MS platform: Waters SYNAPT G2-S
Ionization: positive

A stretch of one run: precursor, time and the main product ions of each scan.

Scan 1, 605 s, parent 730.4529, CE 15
# peak_mz	height
403.2321	0.16
519.3155	0.14
616.3713	0.14
665.3990	0.14
686.2311	0.13
699.7672	0.16
700.4367	0.12
700.6230	0.13
702.5857	0.16
707.4346	0.17
718.2478	0.12
721.6152	0.13
722.2782	0.19
730.4489	1.00

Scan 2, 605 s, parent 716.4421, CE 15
# peak_mz	height
89.0591	0.33
470.2774	0.50
548.6647	0.40
669.6739	0.37
685.0901	0.38
690.6950	0.38
696.9239	0.38
697.1784	0.43
702.5222	0.43
703.4232	0.49
704.7713	0.57
706.9418	0.50
707.1172	0.78
716.4421	1.00

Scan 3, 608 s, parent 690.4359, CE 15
# peak_mz	height
89.0598	0.13
491.3028	0.13
572.6855	0.14
643.8997	0.17
657.0755	0.12
670.1609	0.17
670.2834	0.14
670.4152	0.17
676.6913	0.18
680.4140	0.16
682.5949	0.19
682.8519	0.15
690.4267	1.00
690.4384	0.35

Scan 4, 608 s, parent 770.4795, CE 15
# peak_mz	height
697.4327	0.14
701.7089	0.09
720.8516	0.10
731.4638	0.12
739.2776	0.12
750.7997	0.10
759.1350	0.11
759.2785	0.11
759.4606	0.21
759.4830	0.10
759.6738	0.09
760.4606	0.08
768.7869	0.09
770.4766	1.00

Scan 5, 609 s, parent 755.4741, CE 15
# peak_mz	height
184.0759	0.17
504.3066	0.17
575.5645	0.16
706.7767	0.23
719.7984	0.18
723.4442	0.17
726.7758	0.17
729.6458	0.19
741.8600	0.22
744.4572	0.27
746.4628	0.20
747.4551	0.19
751.5191	0.16
755.4666	1.00

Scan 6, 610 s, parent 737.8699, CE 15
# peak_mz	height
89.0590	1.00
499.5009	0.80
620.3995	0.71
682.5648	0.75
691.3908	0.60
695.4314	0.71
700.7663	0.68
701.2332	0.81
704.7671	0.68
706.2326	0.59
706.9322	0.72
709.4431	0.59
716.7820	0.68
728.5760	0.59

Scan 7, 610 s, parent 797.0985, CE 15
# peak_mz	height
492.4609	0.05
583.8548	0.05
709.4301	0.05
725.4372	0.05
747.0732	0.05
757.6207	0.05
758.6234	0.05
779.7516	0.05
779.8766	0.05
785.3169	0.05
785.4789	0.08
785.6523	0.05
788.9988	0.06
797.0963	1.00

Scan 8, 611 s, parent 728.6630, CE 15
# peak_mz	height
641.6608	0.58
699.5981	0.63
702.4438	0.53
703.0997	0.58
707.4418	0.65
712.2581	0.92
714.7892	0.71
716.9269	1.00
717.4457	0.87
719.1041	0.52
719.5824	0.51
719.9418	0.79
719.9637	0.56
726.9465	0.63

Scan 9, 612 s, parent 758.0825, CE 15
# peak_mz	height
184.0734	1.00
704.7764	0.34
716.4531	0.24
721.2551	0.28
724.2643	0.27
731.2868	0.24
733.0671	0.33
741.4584	0.27
741.6593	0.27
744.8412	0.39
746.7753	0.22
747.4764	0.23
756.4686	0.46
758.0804	0.25

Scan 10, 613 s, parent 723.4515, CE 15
# peak_mz	height
671.0162	0.18
690.5860	0.17
692.4365	0.19
694.9401	0.24
705.4437	0.41
709.2367	0.28
709.6438	0.18
710.9275	0.21
712.0435	0.34
712.2625	0.18
712.4642	0.17
712.6371	0.44
714.6072	0.28
723.4505	1.00

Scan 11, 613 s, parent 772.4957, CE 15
# peak_mz	height
422.6548	0.49
586.8681	0.45
656.0720	0.45
738.4582	0.71
740.9619	0.52
744.8589	0.56
746.3003	1.00
757.2150	0.55
757.9808	0.65
759.2746	0.72
760.5536	0.45
763.1369	0.59
770.8691	0.90
770.8923	0.68

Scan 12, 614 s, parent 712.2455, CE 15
# peak_mz	height
213.1101	0.08
392.7373	0.06
417.2420	0.08
516.9233	0.06
550.9361	0.07
632.0241	0.08
636.3894	0.06
667.0792	0.05
696.4166	0.05
700.9282	0.05
701.0381	0.05
701.9459	0.05
708.4265	0.06
712.2469	1.00

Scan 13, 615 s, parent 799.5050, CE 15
# peak_mz	height
89.0597	0.28
133.0845	0.31
633.0900	0.24
711.1719	0.26
723.9538	0.30
742.2669	0.27
750.0090	0.25
752.8203	0.25
755.6340	0.24
765.8766	0.34
766.8930	0.29
785.1697	0.23
797.9710	0.25
799.5027	1.00

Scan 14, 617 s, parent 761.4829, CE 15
# peak_mz	height
89.0600	0.37
184.0737	1.00
549.3361	0.37
578.6784	0.30
684.4340	0.33
687.4366	0.33
697.6339	0.36
710.6630	0.29
714.7017	0.28
719.4495	0.41
731.2056	0.32
741.5861	0.33
753.6190	0.36
753.8994	0.28

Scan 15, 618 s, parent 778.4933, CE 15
# peak_mz	height
453.2790	0.07
517.0402	0.06
575.4953	0.06
591.2155	0.07
596.4641	0.09
597.4768	0.08
622.5728	0.06
696.9160	0.06
744.4824	0.06
759.5896	0.06
762.4584	0.07
767.8071	0.10
768.3100	0.06
778.4937	1.00

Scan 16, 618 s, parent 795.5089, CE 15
# peak_mz	height
89.0596	0.38
446.0187	0.42
592.1304	0.37
593.1689	0.35
668.4127	0.32
739.4490	0.36
758.8096	0.35
761.6724	0.47
762.4647	0.43
768.6671	0.32
770.8135	0.40
783.2845	0.33
783.4717	0.36
795.5143	1.00

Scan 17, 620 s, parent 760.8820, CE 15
# peak_mz	height
184.0717	1.00
684.0428	0.27
711.1293	0.29
727.2018	0.30
730.7292	0.26
736.0467	0.25
736.3383	0.27
741.8169	0.27
747.0619	0.33
747.4616	0.33
748.7952	0.25
750.9776	0.41
751.2886	0.28
758.2274	0.25

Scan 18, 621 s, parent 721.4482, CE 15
# peak_mz	height
372.2288	0.13
504.0018	0.16
580.3592	0.14
684.9254	0.32
685.2558	0.15
702.2539	0.13
707.0460	0.15
707.0844	0.13
709.6019	0.21
709.6283	0.18
709.6443	0.14
709.8267	0.14
719.1658	0.13
721.4549	1.00

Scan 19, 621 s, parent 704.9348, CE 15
# peak_mz	height
133.0874	0.19
399.2272	0.18
572.5143	0.19
592.3684	0.18
644.8816	0.20
657.2592	0.17
675.4103	0.18
679.7557	0.21
679.8247	0.17
683.2542	0.32
692.9384	0.22
695.2692	0.18
703.4262	0.30
704.9383	1.00

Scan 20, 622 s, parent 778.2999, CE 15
# peak_mz	height
575.5090	0.29
597.4823	1.00
598.4894	0.23
635.7288	0.20
721.4649	0.19
721.4777	0.51
743.7773	0.18
751.3306	0.31
756.4350	0.18
764.8837	0.20
765.0717	0.26
765.4772	0.17
776.6843	0.20
778.3007	0.22

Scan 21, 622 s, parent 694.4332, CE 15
# peak_mz	height
587.3785	0.04
595.3597	0.08
636.3905	0.05
651.4021	0.04
655.0816	0.05
658.4077	0.04
666.5571	0.04
678.1899	0.04
678.6973	0.06
679.8244	0.04
682.8253	0.06
685.4439	0.04
692.8508	0.06
694.4340	1.00

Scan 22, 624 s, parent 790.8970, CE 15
# peak_mz	height
570.1920	0.16
673.6420	0.13
753.4134	0.09
758.3204	0.12
760.4681	0.09
770.4617	0.09
774.2831	0.12
776.8851	0.19
777.2773	0.09
781.7491	0.08
782.4101	0.09
789.2246	0.17
789.2420	0.12
790.8943	1.00

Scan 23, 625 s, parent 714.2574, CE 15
# peak_mz	height
357.2230	0.43
493.5556	0.71
512.0501	0.38
648.8950	0.42
684.4197	0.39
685.5848	0.38
697.9762	0.39
697.9903	0.51
700.2314	0.49
700.6414	0.45
703.4319	1.00
703.4412	0.49
712.2345	0.41
712.6476	0.41

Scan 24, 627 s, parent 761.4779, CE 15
# peak_mz	height
89.0590	0.11
124.9993	0.09
184.0732	1.00
185.0773	0.19
186.0785	0.09
694.8677	0.07
697.1376	0.07
721.7428	0.08
744.4697	0.10
750.6863	0.09
759.4899	0.11
759.5604	0.07
759.8765	0.08
761.4796	0.56

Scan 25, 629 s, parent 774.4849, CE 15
# peak_mz	height
734.5096	0.43
744.4791	0.32
759.4658	0.39
761.8733	0.29
761.8895	0.30
762.0578	0.29
762.0883	0.37
762.5032	0.29
762.6744	0.49
764.3267	0.38
764.6017	0.38
769.2973	0.28
770.6833	0.39
774.4930	1.00

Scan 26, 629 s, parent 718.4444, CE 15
# peak_mz	height
89.0593	0.14
344.3833	0.19
555.0919	0.15
556.1724	0.17
615.9755	0.18
656.4100	0.19
679.9235	0.21
681.7803	0.14
685.7606	0.14
704.4362	0.31
706.0291	0.13
706.0464	0.15
706.8385	0.15
718.4396	1.00

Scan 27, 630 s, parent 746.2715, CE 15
# peak_mz	height
581.1102	0.44
599.5325	0.72
611.5463	0.42
697.1401	0.43
707.4346	0.41
711.7639	0.48
730.9564	0.56
732.6569	0.42
732.8552	0.45
734.2822	0.56
735.2444	0.51
735.2681	0.39
735.4593	0.61
744.6637	1.00

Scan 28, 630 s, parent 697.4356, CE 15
# peak_mz	height
432.0228	0.06
451.9383	0.05
518.8178	0.04
672.5732	0.05
673.2535	0.08
674.5781	0.05
675.0693	0.09
676.1953	0.04
685.7640	0.05
685.8201	0.05
686.5600	0.06
689.9323	0.12
695.5234	0.05
697.4340	1.00

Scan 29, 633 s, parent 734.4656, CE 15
# peak_mz	height
89.0589	0.07
558.0032	0.08
563.6741	0.08
569.8709	0.07
687.7527	0.11
692.3060	0.13
706.9294	0.08
708.4435	0.07
714.7943	0.10
718.1423	0.07
721.7723	0.07
723.4562	0.10
732.8615	0.13
734.4569	1.00

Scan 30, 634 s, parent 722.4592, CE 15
# peak_mz	height
133.0867	0.73
597.4835	0.67
650.4077	0.66
690.0864	0.90
699.0521	0.68
701.4138	0.69
701.8657	0.73
703.6429	0.68
709.4321	0.92
711.4462	0.69
712.2098	0.77
714.2766	0.71
714.6741	0.71
722.4642	1.00
